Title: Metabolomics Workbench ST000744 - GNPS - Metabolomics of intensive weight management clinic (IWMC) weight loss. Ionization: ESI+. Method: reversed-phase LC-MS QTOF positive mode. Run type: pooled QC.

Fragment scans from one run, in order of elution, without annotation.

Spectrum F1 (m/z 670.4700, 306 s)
very strong | 653.4504 670.4676 519.3712
strong | 501.3571 385.3000 119.0843 653.4940 385.2822
medium | 519.3945 239.2407 367.2929
weak | 129.0520 453.3661 95.0810 135.0802 481.4004 239.2276 231.2135

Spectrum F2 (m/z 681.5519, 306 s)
very strong | 681.5528
strong | 622.4816
medium | 498.4851 621.3112
weak | 492.4836 468.4777 509.1846 474.4819 664.4818 639.3064 565.2553 279.1089 509.2129 622.4373 453.1227 607.3909

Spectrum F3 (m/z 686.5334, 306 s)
very strong | 675.5495 391.2849
strong | 686.5297 638.4545 184.0726 279.1568 149.0230
medium | 514.4598 676.5573 474.4595 408.3082 205.0868 167.0320
weak | 669.4337 639.4326

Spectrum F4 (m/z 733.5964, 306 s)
very strong | 675.5461
strong | 184.0729 733.5986

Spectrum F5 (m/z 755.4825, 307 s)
very strong | 697.5291
strong | 638.4481 514.4612 638.4727
medium | 268.9829 184.0715 697.5796
weak | 263.0548 365.1254

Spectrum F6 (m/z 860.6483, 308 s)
very strong | 784.5922 802.5945
strong | 860.6420
medium | 184.0721 694.5181 697.5545
weak | 802.5269 842.5881 801.4532

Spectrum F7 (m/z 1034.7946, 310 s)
very strong | 697.5256 1034.7905
strong | 644.2975 643.2968 413.2693
medium | 638.4536 698.5319 414.2693 514.4597
weak | 638.4310 643.3266

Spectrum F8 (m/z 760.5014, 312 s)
very strong | 702.5644
strong | 184.0723
medium | 701.5572
weak | 185.0774

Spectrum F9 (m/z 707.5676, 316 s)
very strong | 707.5659
strong | 648.4927
medium | 524.5010
weak | 494.4942 518.4829 500.4969 705.3039 500.4757 86.0989 705.3275 690.3750 184.0760

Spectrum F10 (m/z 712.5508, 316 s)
very strong | 701.5582
strong | 184.0718 664.4635 540.4789
medium | 518.4985
weak | 695.5050 702.5571

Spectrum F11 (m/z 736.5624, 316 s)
very strong | 678.5025
strong | 184.0728
medium | 678.5471 701.5677
weak | 617.1866 595.4711

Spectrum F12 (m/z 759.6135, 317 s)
very strong | 701.5596
strong | 759.6110 184.0722

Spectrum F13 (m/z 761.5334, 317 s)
very strong | 703.5682
strong | 761.5311 702.5632 723.5457 219.1734
medium | 184.0723 688.3832 744.4800 731.5369 632.3290 664.4719 185.0778
weak | 731.5118 540.4769

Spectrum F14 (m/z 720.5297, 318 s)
very strong | 720.5320
medium | 621.3428 500.4770 690.9893 518.4934 184.0717
weak | 461.7982 500.5087 691.0093 313.1438 680.4406 654.4069 262.2570 100.1132 442.2921 621.3757 370.2645 345.9964

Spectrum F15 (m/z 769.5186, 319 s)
very strong | 711.5397 739.5096
strong | 739.4936

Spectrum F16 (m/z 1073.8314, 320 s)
very strong | 723.5555
strong | 1073.8317 664.4700 643.3385
medium | 724.5500 540.4801 453.3162 664.5012
weak | 683.3947 643.3152

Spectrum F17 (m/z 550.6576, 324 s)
very strong | 550.6516
strong | 239.1469
medium | 59.0625 490.2616 533.4459
weak | 532.5035 490.2773 88.1159

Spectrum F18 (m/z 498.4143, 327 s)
very strong | 463.3812 165.0916
strong | 498.4156 211.0987
medium | 193.0850 137.0980 372.9825
weak | 481.3849 431.3940 481.4203 463.4404 496.8183

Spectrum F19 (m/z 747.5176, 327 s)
very strong | 689.5604
strong | 184.0731
medium | 301.1416 747.5274 469.3648

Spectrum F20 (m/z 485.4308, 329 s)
very strong | 485.4274
strong | 59.0630
medium | 418.3828

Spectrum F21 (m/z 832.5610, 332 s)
very strong | 774.5633
strong | 184.0711 731.5404 814.6182
medium | 773.5165 687.4762 750.5572 575.3070 647.4362 687.5046 429.2454 695.3559 647.4973 607.4153 427.2414 773.5562 534.2662
weak | 576.3577

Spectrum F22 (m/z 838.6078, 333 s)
very strong | 780.5527
strong | 838.6082
medium | 184.0720 753.5280 820.6307

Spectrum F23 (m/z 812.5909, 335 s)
very strong | 754.5385 812.5930
strong | 794.6075
medium | 184.0731
weak | 752.5236

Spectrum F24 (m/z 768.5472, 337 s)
very strong | 768.5540
strong | 184.0733
medium | 709.4274
weak | 709.3923 310.3022 162.9563 750.5242 750.5460 310.3186 124.9983

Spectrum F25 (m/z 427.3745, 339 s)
very strong | 185.1171
strong | 315.2520 121.1058 410.4117
medium | 297.2446 139.1073 203.1239 165.0889 139.1152 105.0285 57.0721 177.0987

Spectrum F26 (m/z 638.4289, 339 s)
very strong | 621.3100
strong | 509.1856 565.2422
medium | 638.4291 453.1252 335.1817 509.2136
weak | 279.1131 88.1122 223.0462 297.1233

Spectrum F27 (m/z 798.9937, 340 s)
very strong | 391.2824 184.0728
strong | 697.2827
medium | 794.5114 780.5939 392.2815 780.5593 763.5938
weak | 149.0225

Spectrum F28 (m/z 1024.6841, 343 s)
very strong | 1024.6837
strong | 1006.6721 520.5114
medium | 538.5219 844.6142 862.6180 264.2674 778.5530
weak | 682.5518 502.5031 779.5314 1021.4171 725.5438 1007.4835 720.4500 700.5693 852.5615

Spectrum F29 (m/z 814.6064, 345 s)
very strong | 756.5562
strong | 814.6032
medium | 184.0727
weak | 755.4606 631.4711

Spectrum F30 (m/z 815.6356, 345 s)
very strong | 757.5591
medium | 184.0728 756.5560
weak | 756.4683

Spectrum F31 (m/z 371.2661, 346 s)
very strong | 371.2636
strong | 362.2617 162.9462 264.2682 354.3730
medium | 118.9204 222.0147
weak | 259.1866 129.0553 96.0814 86.1032

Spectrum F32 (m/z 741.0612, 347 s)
very strong | 725.5641 703.5732
strong | 741.0534 184.0728 682.4410 682.4761 595.4885
medium | 703.6046 719.4481 719.4612 542.4888 726.5535 502.3275 666.5035 595.4474 666.4771
weak | 719.4924

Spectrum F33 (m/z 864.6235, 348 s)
very strong | 806.5701
strong | 864.6226
medium | 846.6229 184.0729 522.5180
weak | 521.5146

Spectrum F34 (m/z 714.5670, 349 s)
very strong | 703.5793 714.5564 573.4896
strong | 666.4917 184.0732
medium | 542.4939 704.5938
weak | 520.5115 542.4724 685.0202 703.6484

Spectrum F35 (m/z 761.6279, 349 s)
very strong | 703.5770
strong | 184.0734 761.6237

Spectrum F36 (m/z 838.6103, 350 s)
very strong | 780.5549
strong | 838.6049
medium | 184.0730

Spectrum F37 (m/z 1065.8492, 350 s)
very strong | 703.5739 725.5585
strong | 1065.8434
medium | 184.0730 666.4781 704.5676 542.5017
weak | 666.5129 726.5484

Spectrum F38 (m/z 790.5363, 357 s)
very strong | 732.5563 369.3520
strong | 184.0731 731.4595 404.3907 751.5758 752.5836 607.4657
medium | 692.5047 649.5129 770.4989 568.4988 769.4677 601.5159 607.4973 464.3029 605.5356 693.5175

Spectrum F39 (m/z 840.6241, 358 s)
very strong | 782.5703
strong | 840.6195
medium | 184.0728

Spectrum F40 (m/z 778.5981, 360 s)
very strong | 719.4592 595.4698
strong | 751.5805 752.5781 184.0731
medium | 573.4880 745.4825 146.9818 692.4891 622.4919 746.4788 569.5109 693.4951
weak | 568.5215

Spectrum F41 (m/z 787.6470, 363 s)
very strong | 729.5859
strong | 184.0725 728.4800 727.5899 727.5707 604.4915
medium | 769.5891 729.5507 550.3246

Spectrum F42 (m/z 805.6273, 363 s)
very strong | 184.0727
strong | 746.4849 622.4965
medium | 621.4821 622.4700 782.5838 600.5000 782.5470 745.4719
weak | 803.0346 787.6112 146.9813 745.5032 124.9971

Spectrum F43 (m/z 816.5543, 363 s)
very strong | 807.5746 808.5814 806.5675
strong | 184.0730 809.5842
medium | 804.5533 758.5694 627.5346 733.5523 633.4822 757.4766 185.0794
weak | 621.4823 758.6082 803.5613 805.5890 769.4805 645.4778

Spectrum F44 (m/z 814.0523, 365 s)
very strong | 814.0539 806.5762
strong | 628.5489
medium | 184.0720 478.3430 629.5381 806.6199 550.3265 476.3217 630.5235 807.5953 502.3146 754.5190 685.4453 630.4866
weak | 756.5586 623.4838 755.6109

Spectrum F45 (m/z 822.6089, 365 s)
very strong | 822.5999
strong | 764.5615
medium | 184.0728
weak | 763.4942 185.0758

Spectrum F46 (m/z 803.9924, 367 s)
very strong | 184.0729 783.5721 782.5694
strong | 784.5762 745.4794 603.5295 185.0757
medium | 621.4863 786.5691
weak | 186.0799 125.0016 781.0452

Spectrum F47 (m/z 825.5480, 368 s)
very strong | 825.5535
medium | 767.5711 550.3215 478.3311 767.6035 184.0725
weak | 642.5195 808.5776 697.4213 712.2787 623.5005 807.6018 806.5984 785.4733 766.4982 785.4238 766.4658 766.5206

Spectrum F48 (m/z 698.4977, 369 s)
very strong | 681.4660 698.5010
strong | 681.5003 119.0852
medium | 557.4610
weak | 681.3938 413.3324 547.3846 561.3802

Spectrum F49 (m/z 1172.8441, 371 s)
very strong | 804.5539 782.5728
strong | 805.5547 780.5535 758.5668 783.5785 781.5626
medium | 184.0712 745.4623 783.5509 759.5908 806.5605
weak | 621.4921 758.6146 745.4822 783.6245 746.4943 722.4846

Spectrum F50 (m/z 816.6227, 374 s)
very strong | 758.5712
strong | 816.6227
medium | 184.0726

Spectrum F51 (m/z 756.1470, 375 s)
very strong | 184.0729
medium | 185.0747
weak | 125.0002

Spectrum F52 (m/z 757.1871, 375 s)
very strong | 184.0727
medium | 185.0768 502.3263 496.3352
weak | 739.5977 186.0761 124.9974 575.5082

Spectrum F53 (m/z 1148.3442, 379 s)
very strong | 780.5457 758.5685
strong | 808.5809 1148.3564 758.6005
medium | 1148.3271 784.5823 780.5812 781.5766 184.0694 721.4783 808.6249 746.5656

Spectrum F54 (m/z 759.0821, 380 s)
very strong | 184.0728
medium | 124.9993 185.0760

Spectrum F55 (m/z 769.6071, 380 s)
very strong | 580.5385
medium | 579.5352 752.5514

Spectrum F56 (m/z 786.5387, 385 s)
very strong | 184.0729 185.0755
strong | 186.0775
medium | 784.0806 124.9995

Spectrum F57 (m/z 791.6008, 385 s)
very strong | 184.0732 650.5221
strong | 606.5531
medium | 185.0762 649.5199 789.0515

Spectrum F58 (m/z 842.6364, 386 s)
very strong | 784.5872
strong | 842.6387
medium | 184.0735

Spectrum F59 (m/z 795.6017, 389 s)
very strong | 795.5970
medium | 784.5845 184.0728
weak | 606.5529 736.4957 185.0761 579.5312 612.5024 623.5005 778.5690 747.4944 785.5791 186.0779 654.5501 793.0559

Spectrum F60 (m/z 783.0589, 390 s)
very strong | 184.0721
medium | 783.0508 124.9986 185.0733

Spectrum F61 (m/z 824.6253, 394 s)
very strong | 766.5675
strong | 184.0723
medium | 185.0745
weak | 186.0754

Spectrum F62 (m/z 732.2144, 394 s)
very strong | 184.0730
medium | 185.0767
weak | 714.5911 125.0002

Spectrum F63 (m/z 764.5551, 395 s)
very strong | 764.5613
strong | 579.5364
medium | 705.4844
weak | 184.0730 623.5010 186.0782 185.0766 581.4810

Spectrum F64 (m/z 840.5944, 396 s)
very strong | 840.5970
strong | 782.5762
medium | 781.5104 655.5645 184.0699
weak | 784.5766 657.5237 822.6527 784.5422 784.6135 783.5780 369.3286 822.6173 780.0697 780.4639 185.0807 768.6030 146.9813

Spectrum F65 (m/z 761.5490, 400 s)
very strong | 184.0727
strong | 185.0752 759.1622
medium | 125.0000 184.9624 497.3436 86.0977
weak | 496.3392 578.5222 184.8557 505.3499

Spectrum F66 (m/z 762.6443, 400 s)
very strong | 184.0728 185.0759
strong | 186.0776
medium | 760.1609 125.0000
weak | 86.0973 497.3424

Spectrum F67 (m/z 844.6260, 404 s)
very strong | 786.6025 844.6278
strong | 184.0726
weak | 761.5867 836.6044

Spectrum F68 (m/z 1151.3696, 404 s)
very strong | 782.5659 760.5741
strong | 184.0753
medium | 761.5586 733.6447 782.6061 760.6163 755.6188 761.5903 783.5920
weak | 783.5544 781.5645 780.5744 723.5051 371.1082

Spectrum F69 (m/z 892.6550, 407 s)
very strong | 834.6012
medium | 184.0708
weak | 835.5946 810.5843

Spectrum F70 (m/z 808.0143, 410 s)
very strong | 787.6033 786.6038 184.0722
strong | 749.5135 625.5205 788.6093
medium | 603.5283 146.9805
weak | 185.0740

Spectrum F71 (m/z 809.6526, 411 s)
very strong | 809.6476
strong | 184.0733
medium | 750.5134
weak | 626.5212 786.6056 791.6473 604.5424 625.5237 807.0723

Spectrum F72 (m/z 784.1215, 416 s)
very strong | 184.0726
medium | 185.0747
weak | 124.9999

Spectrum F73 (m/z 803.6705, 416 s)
very strong | 803.6600
strong | 184.0728
medium | 745.5967
weak | 785.6505 797.5905 796.6071 185.0800 437.3208 798.5940 720.5720 413.2537

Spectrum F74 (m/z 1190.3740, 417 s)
very strong | 1190.3678 786.5986
strong | 808.5850 787.6025
medium | 809.5731 184.0755 808.5475 774.6126 786.6348 812.6292 259.1688
weak | 810.5896 796.6010 786.5588 808.6253 782.6206
